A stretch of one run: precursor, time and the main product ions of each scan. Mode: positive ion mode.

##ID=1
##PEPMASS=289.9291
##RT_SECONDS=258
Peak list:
288.0140 [9]
259.2466 [9]
230.9218 [12]
228.9476 [11]
227.9569 [8]
226.8996 [8]
226.8945 [10]
219.8981 [20]
214.8986 [9]
209.9465 [11]
208.8863 [16]
195.9022 [8]
192.9086 [21]
190.8729 [13]
188.8993 [10]
177.9968 [9]
174.8983 [11]
173.8707 [13]
172.8632 [19]
170.9631 [9]
170.8773 [10]
162.8767 [9]
157.8924 [13]
157.8726 [10]
156.8896 [8]
156.8672 [8]
155.9798 [9]
152.9465 [9]
152.8850 [9]
133.9699 [26]
133.9287 [10]
131.9716 [13]
115.9599 [100]
114.9606 [9]
113.9673 [15]
92.9889 [9]

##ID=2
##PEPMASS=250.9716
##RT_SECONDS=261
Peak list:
227.9351 [6]
220.8870 [8]
209.9446 [6]
206.9171 [7]
203.9452 [7]
202.8315 [6]
196.9273 [7]
193.9739 [7]
185.9242 [11]
185.8898 [6]
185.0235 [8]
173.8707 [7]
170.9606 [9]
170.9154 [6]
168.9276 [10]
167.9178 [7]
157.0121 [8]
151.9206 [6]
149.9402 [7]
138.9716 [6]
137.8935 [6]
133.9700 [54]
131.9302 [6]
119.0833 [7]
117.9955 [6]
117.9585 [10]
115.9601 [100]
114.9664 [9]
113.9650 [20]
109.9659 [6]
109.1005 [6]
107.9306 [7]
105.0731 [8]
99.9849 [7]
91.0554 [6]
48.9437 [8]

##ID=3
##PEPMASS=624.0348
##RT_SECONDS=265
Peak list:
622.0284 [100]
558.0156 [5]
540.0054 [14]
477.9870 [6]

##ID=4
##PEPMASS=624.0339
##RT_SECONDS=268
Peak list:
622.0293 [100]
558.0156 [8]
540.0052 [16]
477.9884 [7]
475.9916 [4]

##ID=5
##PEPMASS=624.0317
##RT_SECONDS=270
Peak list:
622.0292 [100]
558.0142 [5]
540.0052 [16]
477.9885 [6]

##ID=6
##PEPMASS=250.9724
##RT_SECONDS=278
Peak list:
245.0722 [10]
240.8554 [9]
228.8843 [11]
226.9577 [9]
219.8795 [10]
211.9546 [10]
211.9393 [8]
201.0378 [10]
192.8951 [9]
183.9220 [9]
180.9499 [10]
178.9182 [9]
167.9151 [9]
162.9046 [10]
157.1366 [8]
157.0170 [10]
155.9726 [9]
152.9477 [9]
149.9085 [9]
148.9147 [12]
141.9635 [9]
139.8564 [10]
133.9703 [47]
120.9057 [10]
119.9525 [10]
117.9618 [19]
116.9993 [11]
116.9626 [12]
115.9594 [100]
114.9635 [10]
113.9688 [12]
110.9917 [10]
98.9749 [9]
97.9907 [11]
91.0573 [12]
56.9535 [13]

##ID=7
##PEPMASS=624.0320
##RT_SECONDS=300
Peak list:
622.0292 [100]
558.0138 [5]
540.0054 [15]
477.9893 [6]
455.9832 [4]

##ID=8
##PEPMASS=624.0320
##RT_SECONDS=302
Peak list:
622.0291 [100]
540.0052 [11]
477.9898 [4]

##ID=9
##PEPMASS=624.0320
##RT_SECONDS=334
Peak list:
622.0289 [100]
558.0150 [6]
540.0056 [15]
477.9897 [7]
475.9908 [4]

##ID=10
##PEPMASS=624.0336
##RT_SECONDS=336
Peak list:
622.0289 [100]
558.0133 [5]
540.0055 [12]
477.9895 [6]
393.9704 [4]

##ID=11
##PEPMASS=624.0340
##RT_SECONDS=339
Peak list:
624.0287 [4]
622.0286 [100]
558.0145 [6]
540.0060 [13]
477.9881 [8]
475.9937 [4]

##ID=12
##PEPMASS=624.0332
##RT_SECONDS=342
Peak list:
622.0294 [100]
558.0175 [6]
540.0059 [14]
477.9890 [5]
475.9937 [4]

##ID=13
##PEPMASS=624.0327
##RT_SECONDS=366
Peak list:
624.0336 [4]
622.0283 [100]
558.0179 [6]
540.0052 [14]
477.9885 [6]
455.9866 [5]
393.9691 [4]

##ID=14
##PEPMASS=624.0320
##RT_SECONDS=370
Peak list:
624.0350 [4]
622.0283 [100]
558.0145 [6]
540.0038 [15]
477.9884 [6]
455.9816 [5]

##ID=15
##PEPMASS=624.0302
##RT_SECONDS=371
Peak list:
622.0291 [100]
558.0137 [7]
540.0058 [18]
477.9881 [7]
415.9726 [4]

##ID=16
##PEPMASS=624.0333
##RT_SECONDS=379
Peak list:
624.0324 [4]
622.0290 [100]
540.0049 [15]
477.9883 [5]
455.9848 [4]
393.9700 [4]

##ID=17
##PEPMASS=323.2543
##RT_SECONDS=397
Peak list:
269.2254 [93]
267.2247 [51]
265.1187 [63]
257.2243 [45]
247.2020 [46]
245.2121 [46]
237.1155 [44]
233.8986 [60]
231.1737 [44]
228.8887 [44]
220.8796 [84]
218.1919 [45]
215.1869 [81]
215.1431 [44]
211.2136 [44]
203.1759 [87]
200.0243 [68]
199.1593 [58]
189.1584 [44]
175.1520 [49]
163.1176 [52]
161.1301 [54]
152.9979 [47]
149.1304 [73]
149.0234 [100]
147.1178 [51]
145.1035 [44]
137.1288 [52]
135.1158 [96]
131.1641 [43]
128.9607 [44]
123.0879 [57]
116.9734 [49]
116.8831 [45]
96.9557 [47]
56.9534 [48]

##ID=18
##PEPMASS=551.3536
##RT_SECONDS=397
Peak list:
551.3542 [100]
549.2991 [7]
522.6835 [6]
510.0589 [7]
479.2618 [6]
417.1436 [6]
415.0999 [7]
383.0064 [6]
373.2698 [5]
365.1536 [6]
346.2404 [8]
345.2368 [8]
337.2724 [5]
327.2307 [9]
325.2221 [6]
309.1897 [6]
304.8014 [5]
301.1448 [10]
291.2273 [6]
283.0761 [6]
276.9096 [7]
275.2054 [6]
273.2534 [6]
268.3014 [6]
259.1694 [6]
233.1136 [7]
231.2116 [6]
204.9913 [5]
203.0224 [11]
201.0010 [6]
189.0048 [10]
184.8827 [5]
169.0838 [6]
151.0104 [6]
109.1045 [6]
105.0669 [6]

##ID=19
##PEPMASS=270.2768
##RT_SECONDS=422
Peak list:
270.2782 [74]
258.1961 [100]
255.2103 [27]
252.0762 [28]
243.1745 [29]
230.1761 [34]
215.1415 [51]
201.1651 [33]
199.1497 [44]
199.1089 [28]
190.0318 [29]
189.1644 [24]
189.1250 [29]
188.1209 [37]
187.1492 [26]
183.1140 [24]
175.1309 [25]
175.1125 [31]
168.9985 [27]
163.1633 [24]
157.0996 [31]
145.1025 [62]
143.0858 [24]
141.9942 [28]
135.0835 [24]
133.0987 [38]
131.0884 [29]
129.0715 [27]
128.0639 [27]
123.0791 [30]
119.0852 [40]
109.1016 [26]
108.0957 [26]
102.0918 [48]
100.1126 [27]
95.0898 [24]

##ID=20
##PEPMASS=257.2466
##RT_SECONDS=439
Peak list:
236.9169 [12]
235.8949 [25]
234.9059 [16]
233.8993 [65]
232.8748 [12]
229.8956 [19]
228.8941 [35]
225.7526 [14]
222.8709 [12]
217.8833 [41]
215.8907 [20]
212.8789 [32]
210.8858 [50]
204.8634 [23]
203.8912 [20]
202.8676 [26]
194.8718 [11]
194.0398 [11]
192.8722 [52]
186.8749 [17]
186.0226 [13]
185.8778 [19]
182.0023 [13]
181.1533 [13]
177.0936 [12]
176.0477 [11]
171.1165 [12]
151.0033 [13]
147.1156 [12]
142.9837 [12]
141.9801 [15]
119.9564 [25]
118.9680 [32]
117.9606 [72]
115.9650 [100]
96.9343 [11]

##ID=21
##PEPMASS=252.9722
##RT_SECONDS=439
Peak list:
229.8839 [11]
212.2348 [9]
210.8818 [12]
208.8947 [11]
207.8904 [10]
202.8655 [8]
201.1619 [8]
199.1091 [10]
195.8799 [10]
189.8731 [8]
187.1086 [8]
185.9630 [8]
181.1292 [9]
181.1024 [14]
173.0923 [8]
172.8683 [8]
171.8648 [8]
169.9510 [9]
167.0919 [10]
158.9955 [10]
156.9872 [8]
156.0273 [8]
149.0194 [10]
148.0042 [10]
140.9962 [13]
140.9804 [8]
133.9738 [20]
133.1064 [8]
128.9812 [8]
125.9672 [11]
119.9555 [24]
118.9588 [10]
117.9606 [63]
116.9660 [9]
115.9648 [100]
106.1374 [8]

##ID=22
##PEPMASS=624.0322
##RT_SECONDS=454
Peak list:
622.0299 [100]
558.0185 [6]
540.0056 [15]
477.9893 [6]
475.9928 [6]
455.9844 [5]
393.9704 [4]
331.9534 [4]

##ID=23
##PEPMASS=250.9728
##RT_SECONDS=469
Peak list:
241.2013 [9]
234.8015 [8]
228.9447 [8]
224.8815 [10]
221.8906 [11]
213.8859 [9]
204.9320 [10]
203.9117 [9]
203.0016 [9]
200.8887 [9]
198.8821 [13]
195.0103 [10]
187.0679 [11]
176.8981 [9]
170.9589 [11]
162.9656 [11]
162.8793 [9]
156.9823 [10]
149.0726 [9]
149.0047 [9]
147.0795 [8]
137.0685 [9]
135.8727 [8]
133.9711 [40]
125.9673 [9]
124.0737 [8]
122.9625 [9]
117.9621 [13]
116.9618 [13]
115.9601 [100]
114.9615 [8]
113.9641 [17]
110.9415 [8]
99.9887 [14]
97.9907 [17]
86.9360 [8]

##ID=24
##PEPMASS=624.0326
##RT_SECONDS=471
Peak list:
622.0292 [100]
558.0146 [4]
540.0060 [12]
477.9884 [5]
475.9925 [4]
393.9698 [4]

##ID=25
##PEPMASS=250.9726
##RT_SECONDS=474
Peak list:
225.8650 [7]
224.9471 [6]
220.8842 [8]
215.0940 [6]
208.9753 [6]
208.9523 [7]
204.8694 [6]
199.9291 [8]
193.9735 [7]
193.0499 [6]
186.9619 [6]
185.9324 [9]
180.9153 [7]
177.9109 [11]
175.9001 [7]
174.9024 [6]
173.9389 [6]
170.9590 [14]
167.9141 [17]
159.1038 [6]
152.9503 [9]
151.9918 [7]
151.9698 [6]
150.9863 [6]
149.9403 [7]
134.9751 [7]
133.9702 [21]
131.9748 [7]
117.9608 [20]
116.9621 [10]
115.9603 [100]
114.9189 [6]
113.9649 [11]
113.8453 [8]
98.9770 [8]
78.0322 [6]

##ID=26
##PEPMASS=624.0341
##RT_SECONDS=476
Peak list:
622.0286 [100]
558.0164 [5]
540.0043 [14]
477.9888 [7]

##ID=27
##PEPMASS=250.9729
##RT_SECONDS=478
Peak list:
247.0899 [6]
238.8914 [7]
224.9322 [6]
223.8721 [7]
208.9408 [7]
206.8886 [6]
205.9291 [6]
204.8836 [6]
192.9532 [7]
186.9402 [6]
185.9847 [7]
185.9319 [10]
181.9193 [7]
177.9332 [6]
177.8670 [6]
176.1533 [8]
172.9259 [8]
168.9600 [7]
167.9436 [7]
167.9149 [6]
163.9338 [6]
158.9935 [6]
137.9636 [6]
134.9797 [7]
133.9712 [40]
132.9345 [6]
131.9813 [8]
124.9564 [6]
117.9603 [6]
116.9601 [6]
115.9606 [100]
114.9630 [12]
113.9659 [13]
109.9722 [6]
98.9596 [6]
97.9935 [9]

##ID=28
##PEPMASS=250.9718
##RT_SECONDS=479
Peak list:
243.8852 [4]
196.1528 [4]
188.9431 [6]
188.8830 [4]
181.1079 [5]
174.8998 [7]
156.8927 [4]
140.9173 [5]
138.0080 [4]
137.9684 [4]
134.9726 [4]
133.9694 [33]
131.9753 [5]
117.9616 [8]
116.9633 [5]
115.9600 [100]
114.9625 [4]
113.9638 [15]
107.9265 [5]
106.0371 [4]
92.9583 [4]
89.9512 [4]

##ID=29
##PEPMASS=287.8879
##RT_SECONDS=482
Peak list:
270.0433 [13]
252.8884 [13]
248.9023 [17]
244.8174 [11]
236.8761 [13]
226.8952 [39]
226.0634 [13]
224.9006 [13]
215.9040 [12]
208.8822 [45]
202.8707 [19]
201.0548 [23]
200.8671 [20]
190.8708 [100]
189.8757 [21]
181.9166 [11]
180.8871 [12]
174.9012 [43]
172.8628 [36]
171.8715 [11]
169.1099 [12]
162.8844 [11]
157.0221 [12]
156.8714 [24]
154.0548 [12]
152.9445 [17]
146.9036 [23]
144.8663 [13]
131.9750 [14]
127.8855 [11]
124.0847 [16]
118.9381 [13]
113.9089 [12]
107.0877 [12]
97.9702 [11]
83.9377 [11]

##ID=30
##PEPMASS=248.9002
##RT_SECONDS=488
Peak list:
239.0697 [6]
235.1092 [7]
223.0283 [8]
209.9045 [6]
198.9241 [8]
196.8215 [6]
194.9825 [6]
192.8925 [7]
191.0198 [6]
190.9903 [6]
185.9342 [10]
181.0383 [7]
178.9236 [8]
177.0213 [8]
174.8971 [15]
173.0226 [6]
167.9154 [7]
158.9259 [7]
156.9723 [6]
155.0828 [6]
154.8898 [6]
153.0424 [6]
151.9757 [7]
144.9179 [7]
135.8703 [8]
133.9720 [24]
129.8767 [7]
129.0715 [7]
126.9665 [7]
116.9596 [13]
115.9602 [100]
115.0595 [6]
114.9611 [7]
113.9626 [31]
111.8941 [6]
93.1270 [7]

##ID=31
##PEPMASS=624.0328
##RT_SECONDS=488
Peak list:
622.0290 [100]
558.0160 [5]
540.0054 [13]
477.9875 [7]
475.9945 [4]
393.9693 [6]

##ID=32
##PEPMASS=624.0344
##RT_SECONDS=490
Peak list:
622.0290 [100]
558.0145 [5]
540.0055 [15]
477.9892 [6]
393.9713 [6]

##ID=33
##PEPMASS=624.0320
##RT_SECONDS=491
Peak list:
622.0291 [100]
558.0137 [5]
540.0055 [14]
477.9893 [7]
475.9926 [4]

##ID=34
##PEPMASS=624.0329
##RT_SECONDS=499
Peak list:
622.0291 [100]
558.0179 [5]
540.0059 [13]
477.9875 [5]

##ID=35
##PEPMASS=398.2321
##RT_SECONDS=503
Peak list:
393.9687 [14]
373.9639 [35]
355.9580 [18]
333.2477 [21]
330.9402 [14]
319.9853 [13]
318.9798 [16]
317.9795 [15]
316.9807 [12]
309.9562 [12]
304.9929 [14]
290.8820 [17]
274.9239 [13]
257.0814 [13]
256.8842 [58]
254.9377 [12]
243.9815 [12]
238.8715 [37]
222.8994 [31]
220.8613 [18]
216.9756 [13]
214.9246 [12]
210.8828 [22]
204.8845 [18]
179.9755 [13]
176.9919 [12]
175.9450 [16]
170.0029 [17]
162.9352 [15]
160.9672 [15]
157.9751 [13]
133.9733 [16]
131.9760 [17]
126.9669 [13]
115.9597 [100]
110.9792 [15]

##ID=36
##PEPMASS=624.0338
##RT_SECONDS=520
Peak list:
622.0292 [100]
540.0040 [13]

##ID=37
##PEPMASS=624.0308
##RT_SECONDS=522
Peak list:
622.0291 [100]
558.0167 [4]
540.0059 [12]
477.9890 [5]

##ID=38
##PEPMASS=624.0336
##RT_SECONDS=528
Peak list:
622.0291 [100]
558.0150 [5]
540.0051 [13]
477.9885 [7]
475.9933 [4]
393.9705 [5]

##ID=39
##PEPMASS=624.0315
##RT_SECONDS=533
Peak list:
622.0294 [100]
558.0151 [5]
540.0045 [16]
477.9878 [7]
475.9940 [4]
393.9706 [4]

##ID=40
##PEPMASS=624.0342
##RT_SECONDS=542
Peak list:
622.0292 [100]
558.0195 [5]
540.0052 [18]
477.9886 [6]
393.9707 [5]

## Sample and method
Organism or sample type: Homo sapiens
Mass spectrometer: maXis
Study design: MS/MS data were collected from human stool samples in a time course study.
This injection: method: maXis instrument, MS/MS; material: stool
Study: Human Stool Study from Human Stool
Tags: Human, Time Course, Stool
